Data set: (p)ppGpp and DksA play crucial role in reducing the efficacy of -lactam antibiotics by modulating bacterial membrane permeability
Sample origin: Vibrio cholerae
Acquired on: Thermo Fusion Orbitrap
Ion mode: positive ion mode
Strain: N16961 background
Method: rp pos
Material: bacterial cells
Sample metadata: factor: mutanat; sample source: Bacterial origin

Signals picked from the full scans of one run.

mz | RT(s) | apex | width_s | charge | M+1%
376.174 | 660 | 2.5e4 | 11 | - | -
365.739 | 660 | 2.5e4 | 16 | 2 | 59
627.467 | 660 | 2.3e4 | 11 | - | -
168.980 | 660 | 2.0e4 | 100 | - | -
669.447 | 660 | 1.9e4 | 16 | - | -
776.572 | 660 | 1.5e4 | 11 | - | -
527.659 | 660 | 1.5e4 | 7 | - | -
671.494 | 660 | 1.4e4 | 11 | - | -
758.569 | 660 | 1.4e4 | 55 | - | -
721.832 | 660 | 1.3e4 | 11 | 3 | 127
421.794 | 660 | 1.1e4 | 12 | - | -
431.231 | 660 | 1.0e4 | 7 | - | -
736.842 | 660 | 1.0e4 | 46 | - | -
772.518 | 660 | 1.0e4 | 16 | - | -
447.171 | 660 | 9.2e3 | 7 | - | -
593.514 | 660 | 8.9e3 | 18 | - | -
373.763 | 660 | 7.9e3 | 12 | - | -
445.247 | 660 | 7.9e3 | 9 | - | -
228.196 | 660 | 7.8e3 | 12 | - | -
583.442 | 662 | 3.1e4 | 7 | - | -
772.585 | 662 | 1.8e4 | 55 | 1 | 51
397.172 | 662 | 1.8e4 | 11 | - | -
615.496 | 662 | 1.7e4 | 25 | - | -
242.248 | 664 | 1.8e4 | 11 | - | -
339.289 | 664 | 1.5e4 | 48 | - | -
734.857 | 664 | 9.1e3 | 12 | - | -
235.206 | 666 | 2.7e4 | 9 | - | -
821.529 | 666 | 1.8e4 | 16 | - | -
168.980 | 666 | 1.3e4 | 16 | - | -
237.221 | 666 | 7.5e3 | 25 | - | -
181.159 | 666 | 6.6e3 | 11 | - | -
321.315 | 667 | 2.4e4 | 7 | - | -
422.295 | 667 | 2.0e4 | 9 | - | -
561.449 | 667 | 1.8e4 | 18 | - | -
382.441 | 667 | 1.5e4 | 14 | - | -
451.426 | 667 | 1.4e4 | 7 | - | -
383.400 | 667 | 1.3e4 | 7 | - | -
556.494 | 667 | 1.3e4 | 18 | - | -
699.595 | 667 | 1.1e4 | 74 | - | -
707.465 | 667 | 1.0e4 | 9 | - | -
372.211 | 667 | 8.9e3 | 7 | - | -
370.251 | 667 | 7.3e3 | 11 | - | -
407.337 | 669 | 3.5e4 | 7 | - | -
425.365 | 669 | 1.4e4 | 30 | - | -
247.206 | 671 | 3.3e4 | 7 | - | -
653.583 | 671 | 2.8e4 | 21 | 1 | 46
658.441 | 671 | 2.1e4 | 14 | 1 | 42
337.707 | 671 | 1.6e4 | 11 | - | -
534.446 | 671 | 1.5e4 | 48 | - | -
273.221 | 671 | 1.0e4 | 30 | - | -
706.528 | 671 | 8.5e3 | 14 | - | -
403.128 | 671 | 6.9e3 | 16 | - | -
682.457 | 671 | 6.3e3 | 9 | - | -
194.118 | 671 | 6.2e3 | 10 | - | -
414.358 | 673 | 1.7e4 | 11 | - | -
716.962 | 673 | 1.0e4 | 18 | - | -
517.409 | 673 | 8.8e3 | 42 | - | -
723.970 | 673 | 8.2e3 | 42 | - | -
283.203 | 674 | 2.4e4 | 11 | - | -
437.360 | 674 | 2.2e4 | 11 | - | -
540.536 | 676 | 1.8e4 | 12 | - | -
790.431 | 676 | 1.1e4 | 25 | - | -
700.484 | 676 | 9.9e3 | 20 | 2 | 124
141.164 | 676 | 6.8e3 | 16 | - | -
701.492 | 678 | 3.5e4 | 20 | 2 | 102
708.974 | 678 | 3.1e4 | 25 | - | -
540.411 | 678 | 3.1e4 | 7 | - | -
404.374 | 678 | 2.6e4 | 7 | - | -
545.366 | 678 | 2.5e4 | 7 | - | -
678.472 | 678 | 2.5e4 | 11 | - | -
393.240 | 678 | 2.1e4 | 7 | - | -
690.731 | 678 | 2.1e4 | 12 | - | -
751.518 | 678 | 1.9e4 | 16 | - | -
386.400 | 678 | 1.4e4 | 7 | - | -
316.309 | 678 | 1.2e4 | 32 | - | -
718.967 | 678 | 1.1e4 | 16 | - | -
790.587 | 678 | 9.9e3 | 7 | - | -
689.398 | 678 | 7.5e3 | 11 | - | -
735.532 | 678 | 6.2e3 | 16 | - | -
452.358 | 680 | 3.4e4 | 7 | - | -
501.340 | 680 | 3.3e4 | 9 | - | -
496.385 | 680 | 3.1e4 | 9 | - | -
355.282 | 680 | 2.7e4 | 9 | - | -
449.266 | 680 | 2.5e4 | 9 | - | -
641.482 | 680 | 2.1e4 | 9 | - | -
749.515 | 680 | 2.0e4 | 21 | - | -
387.347 | 680 | 2.0e4 | 9 | - | -
357.740 | 680 | 1.9e4 | 25 | - | -
350.327 | 680 | 1.6e4 | 9 | - | -
685.509 | 680 | 1.2e4 | 9 | - | -
588.501 | 680 | 1.1e4 | 30 | - | -
480.551 | 680 | 9.8e3 | 20 | - | -
179.070 | 682 | 3.0e4 | 14 | - | -
690.283 | 682 | 1.5e4 | 21 | - | -
271.227 | 682 | 5.5e3 | 14 | - | -
363.196 | 683 | 3.4e4 | 19 | - | -
708.473 | 683 | 3.3e4 | 33 | - | -
685.711 | 683 | 3.1e4 | 14 | - | -
695.353 | 683 | 3.0e4 | 14 | - | -
653.442 | 683 | 2.9e4 | 12 | 1 | 46
717.967 | 683 | 2.4e4 | 23 | - | -
356.316 | 683 | 2.0e4 | 9 | - | -
710.985 | 683 | 1.8e4 | 20 | - | -
814.510 | 683 | 1.7e4 | 12 | - | -
373.717 | 683 | 1.6e4 | 20 | - | -
686.703 | 683 | 1.3e4 | 13 | - | -
403.738 | 683 | 1.3e4 | 16 | - | -
696.367 | 683 | 1.3e4 | 13 | - | -
698.500 | 683 | 1.2e4 | 9 | - | -
728.464 | 683 | 1.2e4 | 23 | - | -
443.214 | 683 | 1.1e4 | 12 | - | -
732.482 | 683 | 1.0e4 | 11 | - | -
721.558 | 685 | 2.8e4 | 46 | 1 | 27
385.178 | 685 | 1.8e4 | 19 | - | -
774.458 | 685 | 1.5e4 | 27 | - | -
358.242 | 685 | 1.2e4 | 21 | - | -
734.471 | 685 | 1.2e4 | 25 | - | -
366.727 | 685 | 1.1e4 | 20 | - | -
587.465 | 685 | 9.8e3 | 28 | - | -
713.515 | 687 | 2.1e4 | 25 | - | -
383.246 | 689 | 2.8e4 | 9 | - | -
368.425 | 689 | 2.7e4 | 18 | - | -
695.463 | 689 | 2.3e4 | 11 | 2 | 57
685.460 | 689 | 2.1e4 | 12 | - | -
472.835 | 689 | 1.4e4 | 23 | - | -
517.420 | 689 | 1.3e4 | 53 | - | -
411.187 | 689 | 1.3e4 | 11 | - | -
342.726 | 689 | 1.3e4 | 11 | - | -
721.832 | 689 | 1.1e4 | 9 | 3 | 95
778.521 | 689 | 7.9e3 | 12 | - | -
758.481 | 689 | 7.5e3 | 19 | - | -
383.315 | 690 | 1.0e4 | 19 | - | -
449.360 | 690 | 7.5e3 | 9 | - | -
344.262 | 692 | 2.3e4 | 28 | - | -
724.977 | 692 | 2.1e4 | 30 | 2 | 86
715.001 | 692 | 1.4e4 | 21 | 2 | 89
582.509 | 692 | 9.3e3 | 34 | - | -
277.180 | 692 | 9.2e3 | 32 | - | -
429.198 | 692 | 9.1e3 | 21 | - | -
425.363 | 692 | 7.0e3 | 14 | - | -
640.624 | 694 | 3.2e4 | 21 | - | -
275.237 | 694 | 2.5e4 | 28 | - | -
732.554 | 694 | 1.8e4 | 32 | - | -
565.567 | 694 | 1.6e4 | 23 | - | -
767.563 | 694 | 1.3e4 | 21 | - | -
750.537 | 694 | 1.3e4 | 41 | - | -
179.143 | 694 | 1.0e4 | 7 | - | -
775.548 | 694 | 9.8e3 | 25 | - | -
730.474 | 694 | 9.1e3 | 12 | 2 | 101
427.303 | 694 | 8.6e3 | 9 | - | -
774.528 | 694 | 8.6e3 | 23 | - | -
88.084 | 694 | 7.3e3 | 27 | - | -
771.516 | 696 | 2.9e4 | 32 | - | -
702.507 | 696 | 2.5e4 | 23 | - | -
152.969 | 696 | 1.9e4 | 222 | - | -
347.316 | 696 | 1.6e4 | 9 | - | -
704.487 | 696 | 1.1e4 | 28 | - | -
447.346 | 696 | 1.1e4 | 32 | - | -
449.254 | 697 | 2.8e4 | 9 | - | -
399.347 | 697 | 1.6e4 | 16 | - | -
553.369 | 697 | 1.3e4 | 50 | - | -
421.329 | 697 | 1.1e4 | 9 | - | -
664.458 | 697 | 8.7e3 | 16 | - | -
407.333 | 697 | 8.1e3 | 12 | - | -
544.457 | 699 | 1.9e4 | 19 | - | -
665.533 | 699 | 1.1e4 | 25 | - | -
130.964 | 699 | 9.0e3 | 12 | - | -
103.007 | 699 | 8.0e3 | 12 | - | -
385.724 | 701 | 3.5e4 | 25 | 1 | 32
766.560 | 701 | 2.3e4 | 28 | - | -
674.475 | 701 | 1.8e4 | 18 | - | -
715.452 | 701 | 1.6e4 | 28 | - | -
382.332 | 701 | 1.6e4 | 11 | - | -
772.518 | 701 | 1.5e4 | 30 | - | -
245.051 | 701 | 1.4e4 | 155 | - | -
464.374 | 701 | 1.3e4 | 7 | - | -
477.293 | 701 | 1.2e4 | 9 | - | -
693.470 | 701 | 1.2e4 | 34 | - | -
281.048 | 701 | 1.0e4 | 60 | - | -
743.983 | 701 | 1.0e4 | 11 | - | -
499.275 | 701 | 1.0e4 | 7 | - | -
673.480 | 701 | 9.5e3 | 30 | - | -
729.997 | 701 | 9.1e3 | 9 | 2 | 125
495.441 | 701 | 8.9e3 | 18 | - | -
751.999 | 701 | 8.5e3 | 16 | - | -
660.577 | 701 | 8.3e3 | 16 | - | -
493.281 | 703 | 3.5e4 | 11 | - | -
354.337 | 703 | 2.9e4 | 7 | - | -
287.237 | 703 | 2.8e4 | 11 | - | -
485.843 | 703 | 2.8e4 | 21 | 2 | 56
727.508 | 703 | 2.4e4 | 18 | 2 | 83
475.237 | 703 | 2.0e4 | 9 | - | -
552.353 | 703 | 2.0e4 | 7 | - | -
429.240 | 703 | 1.6e4 | 9 | - | -
603.535 | 703 | 1.5e4 | 30 | - | -
784.498 | 703 | 1.5e4 | 20 | - | -
515.263 | 703 | 1.3e4 | 7 | - | -
816.447 | 703 | 1.0e4 | 21 | - | -
872.542 | 703 | 8.4e3 | 25 | - | -
341.305 | 703 | 8.1e3 | 9 | - | -
478.354 | 703 | 7.9e3 | 11 | - | -
676.481 | 703 | 7.2e3 | 11 | - | -
749.533 | 705 | 2.8e4 | 32 | - | -
270.279 | 705 | 2.7e4 | 9 | - | -
340.357 | 705 | 2.2e4 | 12 | - | -
379.735 | 705 | 1.9e4 | 20 | - | -
416.745 | 705 | 1.8e4 | 18 | 2 | 41
633.455 | 705 | 1.8e4 | 7 | - | -
677.481 | 705 | 1.4e4 | 7 | - | -
388.342 | 705 | 1.2e4 | 20 | - | -
797.531 | 705 | 8.0e3 | 23 | - | -
645.449 | 706 | 3.5e4 | 28 | 1 | 43
545.403 | 706 | 3.3e4 | 11 | 1 | 36
628.499 | 706 | 2.8e4 | 11 | - | -
589.429 | 706 | 2.7e4 | 9 | - | -
723.508 | 706 | 2.6e4 | 34 | - | -
523.421 | 706 | 2.0e4 | 9 | - | -
567.447 | 706 | 1.5e4 | 7 | - | -
590.484 | 706 | 1.1e4 | 21 | - | -
611.473 | 706 | 9.5e3 | 7 | - | -
750.993 | 706 | 8.0e3 | 12 | 2 | 145
651.567 | 706 | 7.2e3 | 12 | - | -
479.394 | 708 | 2.8e4 | 9 | - | -
408.368 | 708 | 2.5e4 | 12 | - | -
435.368 | 708 | 2.2e4 | 11 | - | -
391.342 | 708 | 2.2e4 | 11 | - | -
369.298 | 708 | 1.9e4 | 9 | - | -
678.507 | 708 | 1.9e4 | 20 | 1 | 40
386.226 | 708 | 1.8e4 | 25 | - | -
422.204 | 708 | 1.5e4 | 21 | - | -
103.007 | 708 | 1.1e4 | 11 | - | -
775.421 | 708 | 1.1e4 | 23 | - | -
195.000 | 708 | 1.0e4 | 34 | - | -
136.954 | 708 | 9.5e3 | 53 | - | -
790.446 | 710 | 3.0e4 | 18 | 1 | 50
754.479 | 710 | 2.5e4 | 20 | 1 | 53
785.463 | 710 | 2.2e4 | 23 | 1 | 59
757.432 | 710 | 2.2e4 | 21 | 1 | 45
419.715 | 710 | 1.2e4 | 21 | - | -
902.515 | 710 | 1.1e4 | 46 | - | -
667.431 | 710 | 1.1e4 | 27 | - | -
134.038 | 710 | 8.9e3 | 53 | - | -
765.465 | 712 | 3.3e4 | 20 | 1 | 39
805.454 | 712 | 2.0e4 | 25 | 1 | 44
824.442 | 712 | 1.0e4 | 14 | - | -
163.039 | 712 | 8.7e3 | 91 | - | -
779.438 | 712 | 8.1e3 | 12 | - | -
683.396 | 712 | 8.1e3 | 12 | - | -
341.266 | 712 | 7.8e3 | 62 | - | -
233.077 | 712 | 6.5e3 | 50 | - | -
131.002 | 712 | 5.9e3 | 41 | - | -
603.315 | 713 | 2.1e4 | 9 | - | -
817.466 | 713 | 1.8e4 | 16 | 1 | 48
827.436 | 713 | 1.5e4 | 11 | - | -
158.012 | 713 | 1.5e4 | 41 | - | -
234.097 | 713 | 1.3e4 | 83 | - | -
733.432 | 713 | 1.3e4 | 28 | - | -
707.506 | 713 | 1.3e4 | 14 | - | -
199.094 | 713 | 1.1e4 | 41 | - | -
351.723 | 713 | 1.0e4 | 16 | - | -
812.428 | 713 | 9.9e3 | 11 | - | -
349.181 | 713 | 9.9e3 | 43 | - | -
131.961 | 713 | 9.9e3 | 55 | - | -
822.457 | 713 | 8.4e3 | 11 | - | -
647.341 | 713 | 8.3e3 | 14 | - | -
197.115 | 713 | 8.1e3 | 51 | - | -
137.030 | 713 | 7.7e3 | 36 | - | -
365.106 | 713 | 6.4e3 | 16 | - | -
161.094 | 715 | 2.6e4 | 101 | - | -
359.211 | 715 | 2.6e4 | 41 | - | -
168.980 | 715 | 2.0e4 | 71 | - | -
121.017 | 715 | 1.2e4 | 32 | - | -
162.959 | 715 | 1.2e4 | 36 | - | -
335.165 | 715 | 1.1e4 | 30 | - | -
319.142 | 715 | 9.7e3 | 36 | - | -
401.167 | 715 | 9.2e3 | 18 | - | -
393.298 | 717 | 3.2e4 | 16 | 1 | 26
120.979 | 717 | 3.1e4 | 37 | - | -
88.991 | 717 | 3.0e4 | 39 | - | -
157.084 | 717 | 3.0e4 | 60 | - | -
302.172 | 717 | 2.3e4 | 36 | - | -
70.981 | 717 | 2.3e4 | 39 | - | -
478.368 | 717 | 1.4e4 | 14 | - | -
415.183 | 717 | 1.3e4 | 30 | - | -
143.997 | 717 | 1.3e4 | 55 | - | -
357.147 | 717 | 1.3e4 | 16 | - | -
121.989 | 717 | 8.7e3 | 21 | - | -
317.127 | 717 | 8.6e3 | 32 | - | -
202.033 | 717 | 8.2e3 | 28 | - | -
247.085 | 717 | 6.4e3 | 14 | - | -
142.035 | 717 | 6.0e3 | 34 | - | -
165.089 | 717 | 5.6e3 | 64 | - | -
315.157 | 717 | 5.5e3 | 23 | - | -
177.007 | 719 | 2.3e4 | 34 | - | -
144.981 | 719 | 2.2e4 | 37 | - | -
376.260 | 719 | 2.0e4 | 57 | - | -
345.195 | 719 | 1.6e4 | 32 | - | -
180.984 | 719 | 1.6e4 | 30 | - | -
71.952 | 719 | 1.4e4 | 36 | - | -
301.133 | 719 | 1.3e4 | 28 | - | -
246.944 | 719 | 1.1e4 | 16 | - | -
219.054 | 719 | 1.1e4 | 28 | - | -
524.371 | 719 | 1.1e4 | 11 | - | -
88.953 | 719 | 1.0e4 | 37 | - | -
393.286 | 719 | 9.4e3 | 20 | - | -
175.985 | 719 | 9.1e3 | 44 | - | -
203.059 | 719 | 8.6e3 | 21 | - | -
151.987 | 719 | 7.9e3 | 14 | - | -
154.965 | 719 | 7.4e3 | 74 | - | -
133.976 | 719 | 6.2e3 | 12 | - | -
125.986 | 721 | 3.3e4 | 46 | - | -
255.059 | 721 | 2.9e4 | 34 | - | -
153.007 | 721 | 1.6e4 | 43 | - | -
167.023 | 721 | 1.5e4 | 37 | - | -
240.165 | 721 | 1.4e4 | 82 | - | -
206.102 | 721 | 9.8e3 | 76 | - | -
154.956 | 721 | 6.8e3 | 35 | - | -
207.063 | 721 | 6.7e3 | 18 | - | -
360.214 | 721 | 6.6e3 | 16 | - | -
134.035 | 722 | 3.1e4 | 75 | - | -
398.242 | 722 | 2.3e4 | 11 | - | -
151.045 | 722 | 1.6e4 | 60 | - | -
176.974 | 722 | 1.6e4 | 34 | - | -
136.004 | 722 | 1.6e4 | 34 | - | -
153.005 | 722 | 1.4e4 | 41 | - | -
277.096 | 722 | 1.3e4 | 41 | - | -
257.136 | 722 | 1.2e4 | 37 | - | -
138.989 | 722 | 1.2e4 | 41 | - | -
141.091 | 722 | 9.1e3 | 21 | - | -
256.079 | 722 | 8.8e3 | 34 | - | -
482.324 | 722 | 8.7e3 | 14 | - | -
236.915 | 722 | 7.1e3 | 25 | - | -
183.100 | 722 | 6.9e3 | 25 | - | -
152.947 | 722 | 6.4e3 | 28 | - | -
232.928 | 722 | 6.0e3 | 14 | - | -
162.950 | 722 | 5.5e3 | 11 | - | -
285.191 | 724 | 2.2e4 | 64 | - | -
120.020 | 724 | 1.4e4 | 64 | - | -
166.002 | 724 | 9.4e3 | 25 | - | -
217.038 | 724 | 7.9e3 | 25 | - | -
253.216 | 724 | 7.8e3 | 21 | - | -
120.027 | 724 | 6.6e3 | 16 | - | -
212.053 | 724 | 6.1e3 | 25 | - | -
217.867 | 724 | 5.6e3 | 16 | - | -
163.028 | 724 | 5.3e3 | 11 | - | -
216.129 | 724 | 4.7e3 | 25 | - | -
158.963 | 726 | 3.0e4 | 37 | - | -
129.030 | 726 | 2.7e4 | 43 | - | -
144.948 | 726 | 2.5e4 | 30 | - | -
174.976 | 726 | 2.2e4 | 34 | - | -
160.960 | 726 | 2.0e4 | 30 | - | -
140.032 | 726 | 1.3e4 | 35 | - | -
105.040 | 726 | 1.3e4 | 66 | - | -
318.159 | 726 | 7.0e3 | 21 | - | -
277.214 | 726 | 5.7e3 | 37 | - | -
355.282 | 726 | 5.1e3 | 12 | - | -
227.896 | 726 | 5.0e3 | 16 | - | -
239.089 | 726 | 4.6e3 | 39 | - | -
327.132 | 726 | 4.2e3 | 11 | - | -
302.144 | 728 | 1.0e4 | 43 | - | -
325.178 | 728 | 9.6e3 | 44 | - | -
255.136 | 728 | 7.1e3 | 32 | - | -
117.102 | 728 | 4.9e3 | 12 | - | -
142.918 | 728 | 4.8e3 | 12 | - | -
175.110 | 728 | 4.5e3 | 12 | - | -
271.131 | 728 | 4.3e3 | 11 | - | -
225.182 | 729 | 1.3e4 | 55 | - | -
141.091 | 729 | 8.4e3 | 11 | - | -
325.135 | 729 | 7.7e3 | 35 | - | -
137.077 | 729 | 6.4e3 | 46 | - | -
306.243 | 729 | 4.9e3 | 48 | - | -
79.054 | 729 | 4.2e3 | 16 | - | -
195.102 | 729 | 3.9e3 | 14 | - | -
428.382 | 729 | 3.4e3 | 27 | - | -
123.003 | 731 | 2.4e4 | 34 | - | -
80.948 | 731 | 1.1e4 | 43 | - | -
143.951 | 731 | 8.0e3 | 27 | - | -
271.033 | 731 | 6.0e3 | 30 | - | -
299.247 | 731 | 5.7e3 | 20 | - | -
185.081 | 731 | 4.6e3 | 14 | - | -
457.272 | 731 | 4.5e3 | 21 | - | -
255.172 | 733 | 2.5e4 | 48 | - | -
299.198 | 733 | 1.6e4 | 39 | - | -
237.182 | 733 | 9.4e3 | 51 | - | -
203.143 | 733 | 6.3e3 | 16 | - | -
179.104 | 733 | 6.0e3 | 35 | - | -
225.147 | 733 | 5.6e3 | 48 | - | -
220.935 | 733 | 3.8e3 | 11 | - | -
107.967 | 735 | 1.4e4 | 66 | - | -
181.002 | 735 | 8.9e3 | 39 | - | -
277.265 | 735 | 8.3e3 | 25 | - | -
144.992 | 735 | 4.1e3 | 14 | - | -
173.962 | 735 | 3.9e3 | 20 | - | -
113.019 | 737 | 1.2e4 | 37 | - | -
219.028 | 737 | 1.1e4 | 27 | - | -
175.988 | 737 | 8.0e3 | 34 | - | -
198.037 | 737 | 4.9e3 | 18 | - | -
194.118 | 738 | 2.3e4 | 64 | - | -
141.091 | 738 | 8.5e3 | 18 | - | -
183.101 | 738 | 6.5e3 | 35 | - | -
